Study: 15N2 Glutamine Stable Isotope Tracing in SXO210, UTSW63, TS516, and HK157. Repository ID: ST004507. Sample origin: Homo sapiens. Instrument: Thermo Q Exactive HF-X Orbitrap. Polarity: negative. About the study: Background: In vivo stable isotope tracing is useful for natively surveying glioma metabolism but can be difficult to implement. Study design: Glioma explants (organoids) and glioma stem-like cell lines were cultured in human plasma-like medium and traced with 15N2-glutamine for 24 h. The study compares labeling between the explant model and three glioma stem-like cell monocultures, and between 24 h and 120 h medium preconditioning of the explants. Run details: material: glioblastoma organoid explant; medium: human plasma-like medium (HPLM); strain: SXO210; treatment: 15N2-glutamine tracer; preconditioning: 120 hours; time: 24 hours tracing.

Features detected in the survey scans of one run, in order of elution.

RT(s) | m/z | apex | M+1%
646 | 159.102 | 4.3e4 | -
647 | 78.959 | 2.0e5 | -
647 | 112.051 | 7.6e4 | -
647 | 107.025 | 6.9e4 | -
647 | 311.974 | 5.1e4 | -
648 | 77.040 | 1.8e5 | -
648 | 288.909 | 6.9e4 | -
648 | 161.045 | 6.3e4 | -
648 | 166.027 | 5.6e4 | -
648 | 147.030 | 5.1e4 | -
648 | 139.938 | 5.0e4 | -
648 | 109.942 | 4.4e4 | -
648 | 80.012 | 4.3e4 | -
651 | 164.979 | 7.4e5 | -
651 | 106.043 | 6.2e4 | -
651 | 130.041 | 5.1e4 | -
652 | 262.955 | 1.3e5 | -
652 | 416.962 | 8.7e4 | -
652 | 214.969 | 6.1e4 | -
652 | 154.960 | 5.7e4 | -
652 | 111.045 | 5.0e4 | -
652 | 282.957 | 4.7e4 | -
652 | 356.898 | 4.4e4 | -
652 | 88.006 | 4.0e4 | -
653 | 165.067 | 4.7e4 | -
653 | 156.912 | 4.6e4 | -
655 | 77.040 | 1.1e5 | -
657 | 99.009 | 1.2e5 | -
657 | 344.958 | 6.0e4 | -
657 | 128.037 | 5.3e4 | -
657 | 360.990 | 4.4e4 | -
657 | 147.030 | 4.4e4 | -
657 | 300.883 | 4.4e4 | -
658 | 140.986 | 5.6e4 | -
658 | 156.030 | 4.2e4 | -
659 | 89.026 | 5.5e4 | -
660 | 154.947 | 5.0e5 | -
660 | 178.972 | 9.6e4 | -
660 | 174.947 | 7.6e4 | -
660 | 353.028 | 7.2e4 | -
660 | 237.124 | 4.8e4 | -
660 | 327.181 | 4.4e4 | -
660 | 138.987 | 4.0e4 | -
661 | 232.924 | 6.0e5 | -
661 | 173.957 | 2.4e5 | -
661 | 292.891 | 1.8e5 | -
661 | 174.954 | 1.7e5 | -
661 | 310.902 | 1.6e5 | -
661 | 233.924 | 1.0e5 | -
661 | 137.035 | 8.9e4 | -
661 | 292.946 | 7.2e4 | -
661 | 347.003 | 6.4e4 | -
661 | 105.046 | 5.2e4 | -
661 | 155.947 | 5.2e4 | -
661 | 133.052 | 4.3e4 | -
664 | 208.934 | 6.1e5 | -
664 | 170.833 | 3.4e5 | -
664 | 168.836 | 2.5e5 | -
664 | 286.912 | 2.5e5 | -
664 | 92.928 | 2.4e5 | -
664 | 210.931 | 2.2e5 | -
664 | 98.967 | 2.1e5 | -
664 | 116.972 | 1.9e5 | -
664 | 172.830 | 1.7e5 | -
664 | 370.868 | 1.6e5 | -
664 | 165.002 | 1.3e5 | -
664 | 118.969 | 1.0e5 | -
664 | 234.921 | 7.9e4 | -
664 | 209.934 | 7.3e4 | -
664 | 246.057 | 5.1e4 | -
664 | 281.248 | 5.0e4 | -
664 | 314.928 | 5.0e4 | -
664 | 238.108 | 4.6e4 | -
664 | 132.868 | 4.5e4 | -
664 | 313.053 | 4.5e4 | -
664 | 156.944 | 4.4e4 | -
664 | 191.056 | 4.4e4 | -
664 | 354.994 | 4.1e4 | -
666 | 92.025 | 8.5e4 | -
666 | 118.041 | 6.4e4 | -
667 | 109.041 | 2.9e5 | -
667 | 130.957 | 4.8e4 | -
667 | 328.984 | 4.1e4 | -
668 | 91.030 | 1.2e5 | -
668 | 107.036 | 7.0e4 | -
668 | 124.051 | 6.8e4 | -
668 | 145.052 | 6.6e4 | -
668 | 79.957 | 4.1e4 | -
670 | 154.965 | 6.1e5 | -
670 | 328.925 | 1.6e5 | -
670 | 189.040 | 1.1e5 | -
670 | 148.051 | 8.0e4 | -
670 | 111.009 | 7.8e4 | -
670 | 235.953 | 6.3e4 | -
670 | 120.057 | 5.2e4 | -
670 | 309.171 | 5.0e4 | -
670 | 110.036 | 4.9e4 | -
671 | 119.059 | 1.1e5 | -
671 | 147.030 | 5.6e4 | -
671 | 335.902 | 4.5e4 | -
672 | 233.978 | 4.6e4 | -
673 | 370.881 | 5.4e4 | -
673 | 177.040 | 5.3e4 | -
673 | 418.901 | 4.4e4 | -
674 | 165.016 | 6.4e5 | 8
674 | 135.945 | 4.8e5 | -
674 | 165.036 | 1.5e5 | -
674 | 127.076 | 4.5e4 | -
675 | 165.022 | 5.6e5 | -
675 | 83.025 | 5.6e5 | -
675 | 165.015 | 5.5e5 | 10
675 | 173.009 | 1.7e5 | -
675 | 225.216 | 1.4e5 | -
675 | 99.020 | 7.7e4 | -
675 | 82.030 | 6.7e4 | -
675 | 165.984 | 5.3e4 | -
675 | 280.957 | 4.3e4 | -
677 | 132.057 | 8.6e4 | -
677 | 134.036 | 8.4e4 | -
677 | 130.041 | 6.0e4 | -
677 | 127.051 | 4.6e4 | -
677 | 263.035 | 4.0e4 | -
678 | 214.981 | 1.3e5 | -
678 | 171.139 | 6.1e4 | -
678 | 330.034 | 4.7e4 | -
678 | 221.082 | 4.1e4 | -
679 | 165.006 | 1.6e5 | -
679 | 165.033 | 1.2e5 | -
679 | 99.009 | 1.0e5 | -
679 | 114.936 | 9.2e4 | -
679 | 166.062 | 8.3e4 | -
679 | 155.037 | 5.2e4 | -
679 | 344.855 | 4.7e4 | -
680 | 161.894 | 6.3e5 | 6
680 | 318.848 | 4.1e5 | -
680 | 316.847 | 2.8e5 | -
680 | 315.848 | 2.7e5 | -
680 | 312.849 | 2.4e5 | -
680 | 314.848 | 2.0e5 | -
680 | 320.850 | 1.9e5 | -
680 | 317.848 | 1.6e5 | -
680 | 119.059 | 1.4e5 | -
680 | 121.004 | 1.3e5 | -
680 | 241.870 | 1.2e5 | -
680 | 198.905 | 1.1e5 | -
680 | 202.903 | 1.1e5 | -
680 | 175.025 | 1.1e5 | -
680 | 201.904 | 1.1e5 | -
680 | 225.218 | 7.3e4 | -
680 | 121.039 | 6.4e4 | -
680 | 235.871 | 6.4e4 | -
680 | 200.903 | 5.8e4 | -
680 | 376.814 | 5.5e4 | -
680 | 322.874 | 5.4e4 | -
680 | 319.847 | 5.0e4 | -
680 | 206.906 | 4.9e4 | -
680 | 300.883 | 4.7e4 | -
680 | 298.886 | 4.5e4 | -
680 | 244.869 | 4.2e4 | -
681 | 164.895 | 6.9e5 | -
681 | 158.893 | 6.7e5 | -
681 | 204.904 | 1.6e5 | -
681 | 243.872 | 6.8e4 | -
681 | 116.072 | 4.2e4 | -
682 | 339.200 | 5.0e5 | -
682 | 98.967 | 3.0e5 | -
682 | 297.153 | 2.7e5 | -
682 | 370.869 | 1.5e5 | -
682 | 282.207 | 1.2e5 | -
682 | 292.891 | 1.1e5 | -
682 | 269.212 | 7.4e4 | -
682 | 132.946 | 7.1e4 | -
682 | 327.181 | 6.1e4 | -
682 | 172.830 | 5.3e4 | -
684 | 164.980 | 7.6e5 | -
684 | 165.031 | 1.3e5 | -
684 | 165.037 | 1.2e5 | -
684 | 240.875 | 4.3e4 | -
686 | 119.036 | 2.5e5 | -
686 | 119.038 | 7.3e4 | -
688 | 119.059 | 9.9e4 | -
688 | 119.037 | 8.5e4 | -
689 | 121.031 | 4.5e5 | -
691 | 164.979 | 4.4e5 | -
691 | 196.065 | 4.0e4 | -
693 | 166.025 | 7.4e4 | -
693 | 147.030 | 4.2e4 | -
694 | 77.040 | 1.3e5 | -
694 | 92.011 | 1.2e5 | -
694 | 292.946 | 5.3e4 | -
695 | 165.057 | 1.4e5 | -
696 | 99.009 | 6.5e4 | -
696 | 166.063 | 5.2e4 | -
700 | 165.016 | 5.8e5 | -
700 | 121.026 | 5.9e4 | -
701 | 83.025 | 4.2e5 | -
701 | 325.184 | 2.8e5 | -
701 | 109.041 | 2.5e5 | -
701 | 311.168 | 2.1e5 | -
701 | 339.200 | 1.6e5 | -
701 | 265.148 | 1.4e5 | -
701 | 297.153 | 6.2e4 | -
701 | 107.025 | 5.4e4 | -
701 | 120.057 | 4.8e4 | -
702 | 164.980 | 7.4e5 | -
702 | 154.947 | 3.4e5 | -
702 | 132.056 | 9.3e4 | -
702 | 134.036 | 8.3e4 | -
702 | 107.036 | 7.0e4 | -
702 | 148.051 | 6.3e4 | -
702 | 145.052 | 5.7e4 | -
702 | 370.868 | 4.4e4 | -
704 | 93.034 | 2.9e5 | -
704 | 165.031 | 2.1e5 | -
704 | 165.005 | 1.6e5 | -
704 | 77.040 | 1.4e5 | -
704 | 165.007 | 1.1e5 | -
704 | 94.993 | 1.1e5 | -
704 | 76.970 | 8.1e4 | -
705 | 165.058 | 6.9e5 | -
706 | 234.921 | 4.3e4 | -
707 | 121.005 | 2.0e5 | -
707 | 119.011 | 1.2e5 | -
707 | 119.037 | 8.5e4 | -
707 | 170.942 | 6.7e4 | -
711 | 121.031 | 7.2e5 | -
712 | 225.217 | 1.3e5 | -
712 | 161.045 | 4.5e4 | -
713 | 99.926 | 1.1e5 | -
714 | 165.015 | 5.0e5 | 10
715 | 106.041 | 6.3e5 | -
715 | 83.025 | 2.5e5 | -
715 | 91.030 | 1.0e5 | -
720 | 119.059 | 1.3e5 | -
721 | 170.833 | 7.3e5 | -
721 | 208.934 | 6.7e5 | -
721 | 132.900 | 4.5e5 | -
721 | 168.836 | 4.1e5 | -
721 | 74.025 | 4.1e5 | -
721 | 210.931 | 2.9e5 | -
721 | 116.972 | 2.7e5 | -
721 | 137.892 | 2.4e5 | -
721 | 77.040 | 1.7e5 | -
721 | 92.975 | 7.8e4 | -
721 | 118.969 | 7.8e4 | -
721 | 165.983 | 6.8e4 | -
721 | 288.909 | 5.8e4 | -
721 | 215.067 | 5.3e4 | -
721 | 155.037 | 5.0e4 | -
721 | 138.890 | 4.9e4 | -
721 | 298.886 | 4.5e4 | -
721 | 156.030 | 4.5e4 | -
724 | 106.041 | 4.1e5 | -
724 | 119.032 | 6.9e4 | -
726 | 121.027 | 2.4e5 | -
726 | 165.035 | 1.8e5 | -
726 | 121.026 | 1.3e5 | -
726 | 147.030 | 5.9e4 | -
726 | 356.898 | 4.3e4 | -
726 | 291.083 | 4.3e4 | -
727 | 76.970 | 1.5e5 | -
728 | 165.015 | 7.3e5 | 9
728 | 73.029 | 3.8e5 | -
728 | 194.855 | 1.5e5 | -
728 | 119.011 | 1.5e5 | -
728 | 165.028 | 1.4e5 | -
728 | 176.895 | 1.0e5 | -
728 | 96.977 | 9.3e4 | -
728 | 310.914 | 6.4e4 | -
728 | 80.012 | 5.9e4 | -
728 | 126.019 | 5.6e4 | -
728 | 139.007 | 5.4e4 | -
728 | 196.983 | 5.2e4 | -
728 | 158.993 | 5.0e4 | -
728 | 220.887 | 4.8e4 | -
729 | 98.967 | 1.8e5 | -
729 | 103.040 | 5.3e4 | -
729 | 156.994 | 4.3e4 | -
731 | 75.009 | 4.6e5 | -
731 | 119.059 | 1.3e5 | -
731 | 121.039 | 6.5e4 | -
732 | 119.032 | 6.8e4 | -
733 | 274.880 | 4.2e5 | -
733 | 99.926 | 2.3e5 | -
733 | 77.040 | 1.8e5 | -
733 | 191.020 | 1.8e5 | -
733 | 290.893 | 1.2e5 | -
733 | 428.837 | 9.9e4 | -
733 | 352.857 | 9.6e4 | -
733 | 159.893 | 9.2e4 | -
733 | 123.036 | 8.7e4 | -
733 | 197.903 | 8.2e4 | -
733 | 272.799 | 5.9e4 | -
733 | 300.492 | 4.5e4 | -
735 | 194.956 | 2.5e5 | 22
735 | 351.860 | 2.1e5 | -
735 | 116.931 | 1.8e5 | -
735 | 217.854 | 1.6e5 | -
735 | 76.970 | 1.3e5 | -
735 | 116.925 | 9.6e4 | -
735 | 194.898 | 8.5e4 | -
735 | 116.934 | 8.3e4 | -
735 | 266.943 | 7.2e4 | -
735 | 95.980 | 7.0e4 | -
735 | 266.948 | 6.0e4 | -
735 | 272.967 | 5.5e4 | -
735 | 368.870 | 5.3e4 | -
735 | 194.884 | 4.5e4 | -
738 | 132.900 | 3.4e5 | -
738 | 98.967 | 3.0e5 | -
738 | 137.892 | 2.6e5 | -
738 | 132.946 | 7.1e4 | -
738 | 236.887 | 5.0e4 | -
738 | 370.868 | 4.7e4 | -
738 | 332.850 | 4.6e4 | -
738 | 309.170 | 4.6e4 | -
739 | 121.031 | 7.6e5 | -
739 | 196.902 | 4.9e5 | -
739 | 118.927 | 4.4e5 | -
739 | 270.888 | 4.2e5 | -
739 | 265.944 | 3.0e5 | -
739 | 262.950 | 1.8e5 | -
739 | 129.019 | 1.4e5 | -
739 | 145.098 | 1.4e5 | -
739 | 121.039 | 1.1e5 | -
739 | 372.808 | 1.1e5 | -
739 | 178.972 | 1.0e5 | -
739 | 316.890 | 9.6e4 | -
739 | 292.837 | 8.0e4 | -
739 | 85.029 | 7.5e4 | -
739 | 271.105 | 7.5e4 | -
739 | 353.028 | 7.2e4 | -
739 | 193.911 | 6.5e4 | -
739 | 160.935 | 5.4e4 | -
739 | 198.931 | 4.7e4 | -
739 | 164.035 | 4.6e4 | -
739 | 269.212 | 4.5e4 | -
739 | 197.910 | 4.5e4 | -
739 | 238.108 | 4.5e4 | -
739 | 248.057 | 4.4e4 | -
739 | 89.026 | 4.1e4 | -
740 | 232.937 | 4.2e4 | -
741 | 99.926 | 2.2e5 | -
741 | 176.895 | 1.9e5 | -
741 | 177.903 | 5.7e4 | -
741 | 214.859 | 5.6e4 | -
742 | 165.007 | 2.7e5 | -
742 | 165.010 | 2.5e5 | -
742 | 165.056 | 2.3e5 | -
742 | 116.905 | 2.3e5 | -
742 | 116.952 | 2.2e5 | -
742 | 165.030 | 2.2e5 | -
742 | 116.931 | 1.6e5 | -
742 | 275.880 | 9.2e4 | -
742 | 119.038 | 8.8e4 | -
742 | 133.014 | 5.1e4 | -
742 | 137.035 | 5.0e4 | -
742 | 149.944 | 4.4e4 | -
742 | 115.015 | 4.2e4 | -
742 | 162.020 | 4.2e4 | -
742 | 220.913 | 4.2e4 | -
743 | 225.216 | 1.6e5 | -
743 | 106.041 | 1.1e5 | -
745 | 194.909 | 3.7e5 | -
745 | 165.006 | 1.5e5 | -
745 | 344.958 | 5.9e4 | -
745 | 155.037 | 4.8e4 | -
745 | 124.004 | 4.7e4 | -
746 | 94.995 | 9.7e4 | -
746 | 102.056 | 7.1e4 | -
746 | 171.139 | 5.4e4 | -
746 | 127.040 | 4.8e4 | -
746 | 280.957 | 4.2e4 | -
749 | 209.009 | 3.5e5 | -
749 | 204.913 | 6.2e4 | -
749 | 300.489 | 6.2e4 | -
749 | 161.045 | 5.0e4 | -
749 | 281.248 | 4.9e4 | -
749 | 262.976 | 4.2e4 | -
750 | 77.040 | 2.0e5 | -
750 | 299.026 | 4.5e4 | -
750 | 220.887 | 4.2e4 | -
752 | 86.025 | 8.2e4 | -
752 | 72.009 | 7.1e4 | -
752 | 154.014 | 6.2e4 | -
752 | 131.071 | 4.6e4 | -
755 | 89.024 | 5.5e5 | -
755 | 75.009 | 4.3e5 | -
755 | 121.027 | 2.4e5 | -
755 | 120.035 | 2.0e5 | -
755 | 116.930 | 1.2e5 | -
755 | 241.217 | 9.5e4 | -
755 | 124.004 | 8.5e4 | -
755 | 140.986 | 8.3e4 | -
755 | 121.039 | 8.0e4 | -
755 | 84.009 | 5.3e4 | -
755 | 291.083 | 5.0e4 | -
755 | 179.056 | 4.9e4 | -
755 | 185.154 | 4.1e4 | -
756 | 77.040 | 2.6e5 | -
